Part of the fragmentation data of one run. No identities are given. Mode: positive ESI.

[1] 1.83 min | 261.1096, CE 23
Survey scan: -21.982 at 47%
moz: [83.0217,96.9056,154.8382,158.1907,246.9759,247.0472,261.1097]
relInt: [2,1,2,2,2,1,100]

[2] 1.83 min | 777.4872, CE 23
moz: [198.1764,202.0656,206.0067,254.8232,294.0724,331.1138,356.6644,421.1636,428.6996,430.6981,446.5235,488.6550,490.6554,546.6155]
relInt: [41,65,44,47,41,47,43,44,67,45,42,100,74,80]

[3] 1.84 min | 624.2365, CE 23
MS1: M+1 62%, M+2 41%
moz: [68.8911,110.8989,221.0839,225.0435,239.0948,295.1032,299.0595,331.1180,332.1164,355.0724,369.1224,497.2397,559.0502]
relInt: [24,23,49,44,91,100,26,24,48,24,85,25,24]

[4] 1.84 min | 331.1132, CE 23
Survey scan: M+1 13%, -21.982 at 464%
moz: [62.9817,88.1226,203.1074,213.0503,253.1316,257.0413,312.0961,313.1257,331.1130]
relInt: [30,2,1,2,6,2,1,3,100]

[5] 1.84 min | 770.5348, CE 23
moz: [80.9480,89.9885,119.9837,349.1221,635.0837,679.7524]
relInt: [100,78,69,98,81,80]

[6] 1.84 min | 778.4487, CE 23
moz: [191.0291,196.8651,254.8241,370.7413,372.7394,428.7004,430.6967,486.6584,488.6555,544.6154,546.6140,602.5775,604.5726,662.5319]
relInt: [14,15,35,22,28,91,100,49,66,35,91,21,32,17]

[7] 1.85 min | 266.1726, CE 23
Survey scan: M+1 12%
moz: [202.0656,266.1725]
relInt: [1,100]

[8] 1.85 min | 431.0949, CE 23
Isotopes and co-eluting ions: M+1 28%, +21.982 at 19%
moz: [80.9478,181.0649,196.8649,198.8621,254.8236,256.8210,274.0988,361.0253,431.0945]
relInt: [6,2,2,2,3,3,8,3,100]

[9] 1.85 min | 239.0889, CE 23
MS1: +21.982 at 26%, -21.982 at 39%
moz: [60.0079,74.9543,90.0602,102.0995,179.1046,207.1003,221.1165,221.1524,239.0892]
relInt: [2,2,2,2,4,3,3,2,100]

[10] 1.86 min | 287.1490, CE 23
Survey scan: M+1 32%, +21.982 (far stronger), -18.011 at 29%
moz: [88.1251,93.0811,157.0134,168.0742,264.7401,269.1898,275.0063,287.1455]
relInt: [15,15,18,18,16,22,100,88]

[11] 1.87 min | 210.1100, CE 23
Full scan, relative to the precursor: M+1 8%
moz: [210.1099,210.1850]
relInt: [100,1]

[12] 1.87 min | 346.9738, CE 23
moz: [62.9381,73.0055,262.9695,276.9855,291.0018,305.0175,309.0121,323.0273,332.9565,346.9735]
relInt: [3,3,3,5,70,84,9,6,9,100]

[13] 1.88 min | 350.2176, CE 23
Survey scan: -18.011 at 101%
moz: [187.9355,189.0501,190.0536,284.8238,290.1054,318.9427,332.9569,336.9527]
relInt: [10,34,17,10,25,100,61,40]

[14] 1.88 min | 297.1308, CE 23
moz: [62.9817,77.0662,164.8860,187.9281,196.9799,210.8757,253.1409,271.0526,280.1910,297.1312]
relInt: [5,4,4,3,36,4,44,8,14,100]

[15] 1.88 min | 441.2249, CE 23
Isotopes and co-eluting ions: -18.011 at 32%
moz: [70.0613,72.0591,111.8502,124.9465,162.1342,209.1164,358.8258,398.9256,426.9494,441.2239]
relInt: [3,3,2,2,2,2,3,2,12,100]

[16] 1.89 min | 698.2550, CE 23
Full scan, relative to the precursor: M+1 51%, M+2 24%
moz: [124.8761,221.0844,225.0431,239.0948,295.1032,299.0638,314.2694,331.1141,349.1236,369.1230,396.7618,514.6176,527.8823]
relInt: [19,60,40,77,100,22,20,57,92,66,24,25,22]

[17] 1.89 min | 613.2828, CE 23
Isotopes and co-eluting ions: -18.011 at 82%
moz: [198.0999,256.8208,275.2290,299.0594,326.0627,346.7644,355.0705,356.0697,357.0695,358.0675,392.6527,415.3962,452.2250,572.4427]
relInt: [28,22,23,23,26,27,56,64,100,86,24,25,24,23]

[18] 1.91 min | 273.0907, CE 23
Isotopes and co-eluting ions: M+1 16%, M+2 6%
moz: [65.8908,74.0617,94.8841,177.0827,184.8245,237.0549,259.1392,260.9905,273.0910]
relInt: [1,1,1,1,1,1,1,3,100]

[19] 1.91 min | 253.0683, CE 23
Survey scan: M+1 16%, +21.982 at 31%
moz: [54.9286,113.9800,122.1419,195.0992,221.1172,226.1665,235.1698,247.1942,253.0683]
relInt: [6,7,5,6,12,6,8,7,100]

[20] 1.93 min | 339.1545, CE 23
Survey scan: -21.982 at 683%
moz: [52.0393,59.9965,62.9817,89.0524,97.0485,114.0869,339.1557]
relInt: [3,2,31,2,2,2,100]

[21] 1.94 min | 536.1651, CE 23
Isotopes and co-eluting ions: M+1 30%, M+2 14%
moz: [59.9908,72.9381,87.0728,91.8919,105.1063,145.9252,167.0563,213.0908,281.0511,299.0619,319.1333,415.0368,493.5919,503.1071]
relInt: [9,9,10,10,9,9,10,21,28,100,24,42,10,34]

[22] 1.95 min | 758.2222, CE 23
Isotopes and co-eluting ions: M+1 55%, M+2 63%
moz: [80.9478,167.0557,221.0843,225.0429,239.0946,281.0508,299.0616,331.1117,355.0703,359.0287,415.0365,429.0882,430.0885,503.1071]
relInt: [9,11,14,14,13,41,100,8,50,37,37,73,8,57]

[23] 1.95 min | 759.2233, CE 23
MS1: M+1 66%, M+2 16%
moz: [239.0957,281.0516,282.0513,299.0614,300.0625,355.0710,356.0720,359.0292,415.0361,416.0369,429.0880,430.0897,503.1075,504.1096]
relInt: [21,30,21,100,54,41,25,23,32,29,18,51,31,49]

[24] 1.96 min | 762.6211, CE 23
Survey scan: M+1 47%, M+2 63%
moz: [80.9479,99.9198,167.0560,179.1969,193.8290,210.0788,262.0718,301.0588,327.0336,331.1129,336.3164,505.1101,624.2625,762.6241]
relInt: [7,6,9,7,6,7,6,9,6,11,6,8,6,100]

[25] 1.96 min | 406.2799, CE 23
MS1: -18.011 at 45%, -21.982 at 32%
moz: [54.0614,70.8849,294.7641,295.1959,300.8725,332.9578,349.1227,359.1928]
relInt: [20,18,18,17,18,100,38,18]

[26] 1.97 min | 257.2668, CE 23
moz: [80.9479,93.8720,113.9567,122.0608,144.8331,198.9955,235.9010,239.1426,240.2486,243.0158,257.2669]
relInt: [7,2,2,2,2,4,2,2,2,10,100]

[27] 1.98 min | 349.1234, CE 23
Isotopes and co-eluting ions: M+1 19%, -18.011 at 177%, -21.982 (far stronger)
moz: [62.9817,70.9527,107.1391,158.9670,189.0498,194.2106,233.0395,289.1023,292.0034,292.9997,307.0160,311.0113,331.1142,349.1233]
relInt: [9,2,2,3,35,2,13,31,2,5,5,2,2,100]

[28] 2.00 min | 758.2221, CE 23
moz: [239.0954,281.0518,283.0483,299.0618,300.0623,301.0599,355.0701,357.0674,359.0287,417.0366,429.0887,431.0870,503.1058,505.1052]
relInt: [28,41,31,100,41,53,45,36,34,28,42,53,42,75]

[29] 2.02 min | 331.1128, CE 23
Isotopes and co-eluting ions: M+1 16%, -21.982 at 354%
moz: [58.9991,62.9817,80.9478,81.0038,97.8971,203.1064,213.0497,231.0609,253.1316,275.0518,285.1845,313.1263,316.9991,331.1130]
relInt: [1,31,1,1,1,1,2,2,1,1,1,1,1,100]

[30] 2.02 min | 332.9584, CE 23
moz: [62.9818,75.8989,121.0715,262.9708,276.9862,291.0017,305.0172,309.0126,318.9425,332.9579]
relInt: [13,4,5,5,46,93,18,13,7,100]

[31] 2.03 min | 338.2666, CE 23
moz: [62.9816,67.0635,109.1009,182.9589,303.3045,305.9262,321.3155,331.0167,338.2664]
relInt: [2,2,2,2,8,2,12,2,100]

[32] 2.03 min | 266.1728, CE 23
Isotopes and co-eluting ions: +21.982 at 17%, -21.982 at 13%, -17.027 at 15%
moz: [107.0492,142.0574,156.1425,173.9665,266.1724]
relInt: [4,2,2,2,100]

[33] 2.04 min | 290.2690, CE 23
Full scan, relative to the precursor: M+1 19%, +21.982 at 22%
moz: [67.9440,109.0170,139.0477,232.9798,246.9753,260.9902,262.9704,276.9862,290.2690]
relInt: [1,1,1,1,2,3,3,34,100]

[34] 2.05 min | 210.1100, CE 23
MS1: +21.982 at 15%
moz: [60.9601,202.0658,210.1100]
relInt: [1,2,100]

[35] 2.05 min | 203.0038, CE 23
moz: [117.0496,129.0182,137.9730,161.0954,172.9924,175.1112,184.9924,185.0803,185.0942,188.9883,189.0050,192.9095,203.0038]
relInt: [3,86,3,12,7,5,9,9,3,20,4,3,100]

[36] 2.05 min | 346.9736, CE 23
moz: [146.8621,194.9568,227.1793,260.9909,276.9849,291.0018,305.0176,309.0126,310.8522,323.0285,338.0005,346.9734]
relInt: [4,4,4,5,6,86,100,10,3,6,3,65]

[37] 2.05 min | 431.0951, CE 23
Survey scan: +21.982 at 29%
moz: [60.0133,62.0304,123.9328,204.8189,274.0982,291.1103,361.0262,431.0942]
relInt: [4,4,3,4,12,4,11,100]

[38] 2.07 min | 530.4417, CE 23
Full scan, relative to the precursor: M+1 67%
moz: [90.8993,118.9840,129.9778,133.0936,206.8723,212.8135,369.2983,498.9325]
relInt: [13,15,14,14,12,13,22,100]

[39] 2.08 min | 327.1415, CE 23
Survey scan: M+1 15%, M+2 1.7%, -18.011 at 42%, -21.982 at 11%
moz: [271.0789,327.1412]
relInt: [1,100]

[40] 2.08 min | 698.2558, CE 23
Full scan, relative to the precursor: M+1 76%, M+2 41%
moz: [90.9369,221.0843,239.0952,280.9015,295.1031,331.1134,369.1208,478.4724]
relInt: [18,57,65,19,100,22,53,22]

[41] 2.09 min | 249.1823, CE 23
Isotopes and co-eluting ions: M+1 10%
moz: [202.0657,249.1825]
relInt: [1,100]

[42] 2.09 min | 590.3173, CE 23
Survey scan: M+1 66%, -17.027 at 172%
moz: [130.0179,200.8069,202.0656,576.9075]
relInt: [59,55,98,100]

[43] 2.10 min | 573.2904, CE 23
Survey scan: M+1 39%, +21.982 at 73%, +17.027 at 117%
moz: [117.9821,120.0289,331.1129,396.6730,498.9337,534.8461]
relInt: [35,39,78,40,100,39]

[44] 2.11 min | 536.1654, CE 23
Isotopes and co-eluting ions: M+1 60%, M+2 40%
moz: [80.9478,149.0446,187.8694,233.2949,239.0947,281.0510,299.0610,359.0266,415.0364,503.1097,505.9774]
relInt: [12,14,11,13,16,38,100,14,40,35,12]

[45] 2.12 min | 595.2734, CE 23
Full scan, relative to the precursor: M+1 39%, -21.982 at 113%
moz: [67.0780,81.8974,110.9441,354.1945,373.1093,577.2603,595.2725]
relInt: [4,4,4,4,4,6,100]

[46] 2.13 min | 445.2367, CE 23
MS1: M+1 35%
moz: [186.8331,341.0186,346.1781,359.0297,399.2333,445.2369]
relInt: [7,11,6,12,6,100]

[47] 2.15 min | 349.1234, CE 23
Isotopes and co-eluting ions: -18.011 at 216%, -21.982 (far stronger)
moz: [62.9817,75.9785,95.1320,158.9663,189.0497,192.0197,233.0399,248.9213,289.1021,292.9990,305.0459,307.0142,349.1232]
relInt: [7,2,3,3,41,2,13,3,31,4,3,7,100]

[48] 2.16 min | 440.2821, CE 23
moz: [73.0685,78.0860,80.9479,90.0872,228.9430,248.9557,295.8366,310.1320,311.1093,311.1299,349.1667,425.9520,426.9489,440.2831]
relInt: [6,5,17,7,5,5,5,6,9,100,7,15,8,15]

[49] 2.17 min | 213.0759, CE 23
moz: [57.0699,139.0025,157.0130,171.0142,183.0139,199.0091,201.0245,203.0833,213.0754]
relInt: [2,7,7,3,11,3,100,7,6]

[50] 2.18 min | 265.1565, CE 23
moz: [82.1088,87.0320,104.1223,142.0831,189.0093,202.0655]
relInt: [71,59,75,67,58,100]

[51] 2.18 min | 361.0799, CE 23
moz: [80.9479,193.0872,200.8895,249.1824,262.9704,276.9857,294.9977,302.9264,309.8889,361.0814]
relInt: [22,20,19,52,19,100,17,20,22,41]

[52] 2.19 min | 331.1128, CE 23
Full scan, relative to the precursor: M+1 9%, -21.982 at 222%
moz: [62.9817,75.0211,80.9479,90.0686,105.8771,113.0035,206.8920,213.0508,231.0604,331.1125]
relInt: [44,1,2,1,1,1,1,3,4,100]

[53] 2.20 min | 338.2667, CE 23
moz: [57.9749,141.9584,183.1789,303.3054,315.7155,321.3162,338.2666]
relInt: [2,2,2,5,2,14,100]

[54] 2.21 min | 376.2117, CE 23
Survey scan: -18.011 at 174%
moz: [54.9323,80.9479,94.0627,160.0599,170.0955,202.0655,292.0018,361.1655,371.1752,376.2144]
relInt: [40,52,44,45,49,86,100,83,53,81]

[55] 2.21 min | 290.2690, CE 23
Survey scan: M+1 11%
moz: [75.9628,79.9205,124.9413,175.1935,221.8315,242.2474,262.9725,276.9860,281.1862,290.2688]
relInt: [1,1,1,1,1,1,1,7,1,100]

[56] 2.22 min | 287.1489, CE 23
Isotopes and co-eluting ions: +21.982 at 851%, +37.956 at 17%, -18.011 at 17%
moz: [62.9817,82.8655,87.9007,98.9578,140.1467,197.0720,222.9309,287.1449]
relInt: [100,56,57,56,67,62,52,71]

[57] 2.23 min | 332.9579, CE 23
moz: [55.0432,62.9817,80.1138,104.8950,124.9868,276.9863,291.0020,305.0172,332.9577]
relInt: [15,22,14,16,18,37,84,20,100]

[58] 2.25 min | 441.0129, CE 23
moz: [65.0183,80.9479,119.0852,172.8823,228.9451,246.9552,283.0024,311.1301,312.1330,441.0127]
relInt: [11,61,11,18,14,19,10,100,43,29]

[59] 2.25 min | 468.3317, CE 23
moz: [62.9851,80.0184,80.9478,298.2730,299.2586,361.3252,451.1749]
relInt: [72,60,87,100,69,61,87]

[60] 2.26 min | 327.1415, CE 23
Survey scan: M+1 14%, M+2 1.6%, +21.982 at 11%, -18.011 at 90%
moz: [271.0784,327.1413]
relInt: [1,100]

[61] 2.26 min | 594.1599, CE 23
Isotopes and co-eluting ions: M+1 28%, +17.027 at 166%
moz: [80.9481,81.0601,102.0899,165.1326,175.2131,202.0656,248.0925,457.2385,577.1345]
relInt: [6,6,6,5,6,13,7,6,100]

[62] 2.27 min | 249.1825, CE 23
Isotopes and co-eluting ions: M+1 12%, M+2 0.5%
moz: [249.1822]
relInt: [100]

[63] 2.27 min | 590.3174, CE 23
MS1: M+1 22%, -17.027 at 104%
moz: [79.0398,197.7736,200.1496,223.2739,394.3775,475.5808,576.9078]
relInt: [72,89,74,73,80,89,100]

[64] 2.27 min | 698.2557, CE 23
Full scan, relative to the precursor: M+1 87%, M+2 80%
moz: [80.9478,143.0158,143.1701,198.0760,221.0846,239.0950,295.1034,369.1214,418.0656,478.8081,551.5353,677.5139]
relInt: [47,25,28,24,69,87,100,98,31,27,25,25]

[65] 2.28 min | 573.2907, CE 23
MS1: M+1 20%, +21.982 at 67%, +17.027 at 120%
moz: [214.8085,331.1137,549.1376]
relInt: [92,100,85]

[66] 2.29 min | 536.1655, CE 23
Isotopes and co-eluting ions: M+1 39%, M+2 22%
moz: [60.0152,114.8685,127.8578,281.0509,289.7159,299.0617,415.0373,503.1076]
relInt: [12,18,14,34,13,100,57,35]

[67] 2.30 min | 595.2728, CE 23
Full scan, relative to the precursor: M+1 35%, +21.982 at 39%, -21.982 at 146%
moz: [164.0855,271.7988,301.9218,327.9089,333.7644,521.1995,578.1374,595.2718]
relInt: [3,3,3,3,3,7,17,100]

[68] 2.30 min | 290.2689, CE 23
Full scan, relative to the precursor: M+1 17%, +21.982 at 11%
moz: [148.8208,201.8360,246.9746,262.9697,276.9864,277.9878]
relInt: [12,10,13,18,100,15]

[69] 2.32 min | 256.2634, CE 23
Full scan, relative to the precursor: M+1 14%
moz: [256.2634]
relInt: [100]

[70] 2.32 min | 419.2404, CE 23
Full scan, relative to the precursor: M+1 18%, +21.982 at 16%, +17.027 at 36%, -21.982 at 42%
moz: [57.0029,61.0585,190.9572,219.1997,284.9356,419.2404]
relInt: [2,2,2,2,2,100]

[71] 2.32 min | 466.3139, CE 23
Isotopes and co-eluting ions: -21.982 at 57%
moz: [53.9193,54.9059,76.0469,87.9659,92.0374,221.7524,260.7402,279.3420,320.2556,451.2092,466.3140]
relInt: [9,7,8,7,6,7,7,7,17,9,100]

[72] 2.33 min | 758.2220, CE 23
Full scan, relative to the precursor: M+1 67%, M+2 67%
moz: [80.9479,149.0451,167.0557,221.0846,239.0953,281.0510,299.0615,341.0182,355.0695,359.0287,415.0364,429.0884,503.1073,758.2180]
relInt: [9,11,7,12,16,29,100,13,44,36,38,54,60,10]

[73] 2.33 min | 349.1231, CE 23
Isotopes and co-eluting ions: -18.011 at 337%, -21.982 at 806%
moz: [62.9817,90.0832,143.0292,189.0498,233.0402,289.1024,319.6703,349.1232]
relInt: [10,4,5,35,14,18,5,100]

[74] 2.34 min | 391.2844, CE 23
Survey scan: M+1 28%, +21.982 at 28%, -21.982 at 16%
moz: [64.0879,121.1633,174.9800,199.8336,278.8504,362.7938]
relInt: [85,84,89,79,93,100]

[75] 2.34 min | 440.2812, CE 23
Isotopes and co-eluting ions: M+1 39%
moz: [50.0366,80.9478,82.9389,99.1376,147.8083,197.9810,246.9539,311.1295,425.9481,426.9507,440.2798]
relInt: [7,13,8,6,6,7,7,100,7,6,12]

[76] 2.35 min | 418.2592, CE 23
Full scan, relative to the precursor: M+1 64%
moz: [57.0156,80.9478,145.8101,192.0019,400.3177]
relInt: [52,100,58,56,60]

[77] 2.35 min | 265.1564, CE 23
moz: [54.0087,62.0281,209.1172,226.1506]
relInt: [71,65,100,69]

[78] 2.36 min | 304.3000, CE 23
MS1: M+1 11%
moz: [64.0239,186.2286,291.0020,304.2999]
relInt: [2,2,15,100]

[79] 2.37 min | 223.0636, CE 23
moz: [71.9329,90.0100,95.0853,121.1015,135.1168,167.1433,189.0354,205.1220,207.0316,223.0638]
relInt: [6,6,10,7,8,16,6,8,6,100]

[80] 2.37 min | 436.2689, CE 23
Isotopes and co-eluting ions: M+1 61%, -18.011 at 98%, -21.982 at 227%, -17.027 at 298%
moz: [80.9478,87.1139,186.8592,188.9234,227.9284,245.9555]
relInt: [88,75,85,75,95,100]

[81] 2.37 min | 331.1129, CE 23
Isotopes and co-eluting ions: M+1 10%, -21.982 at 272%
moz: [56.9867,62.9817,68.8980,80.9479,178.8298,194.2280,213.0497,218.8626,231.0605,255.8497,306.3664,331.1125]
relInt: [2,59,2,3,2,2,3,2,8,2,2,100]

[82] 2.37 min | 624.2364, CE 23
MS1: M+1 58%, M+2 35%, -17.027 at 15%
moz: [80.9478,160.1034,221.0840,239.0952,243.1828,295.1035,369.1219,395.9711]
relInt: [22,27,37,72,21,100,49,20]

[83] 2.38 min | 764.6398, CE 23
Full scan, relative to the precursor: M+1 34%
moz: [80.9479,82.9450,102.1280,202.0656,278.2849,331.1115,355.2334,482.7200,551.2227,566.4377,607.3893,636.1075,764.6389]
relInt: [6,7,6,7,4,5,4,4,4,5,5,5,100]

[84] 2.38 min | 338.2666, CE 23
moz: [74.9679,178.8944,179.8150,292.8263,303.3041,321.3148,338.2665]
relInt: [3,3,3,3,5,10,100]

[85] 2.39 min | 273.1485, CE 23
moz: [145.0648,150.1439,202.0656,273.1483]
relInt: [21,5,7,100]

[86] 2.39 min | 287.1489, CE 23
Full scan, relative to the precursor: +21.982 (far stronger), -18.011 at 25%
moz: [62.9817,74.9863,163.1552,202.0657,251.1898,280.7719]
relInt: [69,48,51,100,56,45]

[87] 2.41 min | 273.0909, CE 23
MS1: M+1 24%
moz: [145.0647,273.0910]
relInt: [1,100]

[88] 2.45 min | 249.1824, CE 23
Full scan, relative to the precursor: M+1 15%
moz: [249.1822]
relInt: [100]

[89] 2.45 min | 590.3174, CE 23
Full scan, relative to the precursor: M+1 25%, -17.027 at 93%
moz: [84.0068,121.0673,129.0471,153.8185,196.0877,283.2966]
relInt: [100,78,97,82,77,87]

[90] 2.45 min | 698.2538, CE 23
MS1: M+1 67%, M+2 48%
moz: [80.9477,221.0842,239.0953,295.1033,369.1227,576.0475,637.6492]
relInt: [37,96,49,100,90,34,28]

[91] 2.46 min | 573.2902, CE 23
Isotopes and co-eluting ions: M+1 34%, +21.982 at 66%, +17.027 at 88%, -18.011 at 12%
moz: [65.9234,68.0749,71.8805,129.9058,130.8441,139.1777,202.0657,313.0183,345.9926,395.2699,450.4912]
relInt: [48,49,57,54,54,45,100,69,47,51,47]

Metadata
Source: Homo sapiens
Instrument: Thermo Orbitrap Exploris 240
Time: 72 hours post infection
Strain: HFF-hTERT fibroblasts
Material: cultured fibroblast cells
Treatment: HCMV infection (TB40/E-GFP)
Sample: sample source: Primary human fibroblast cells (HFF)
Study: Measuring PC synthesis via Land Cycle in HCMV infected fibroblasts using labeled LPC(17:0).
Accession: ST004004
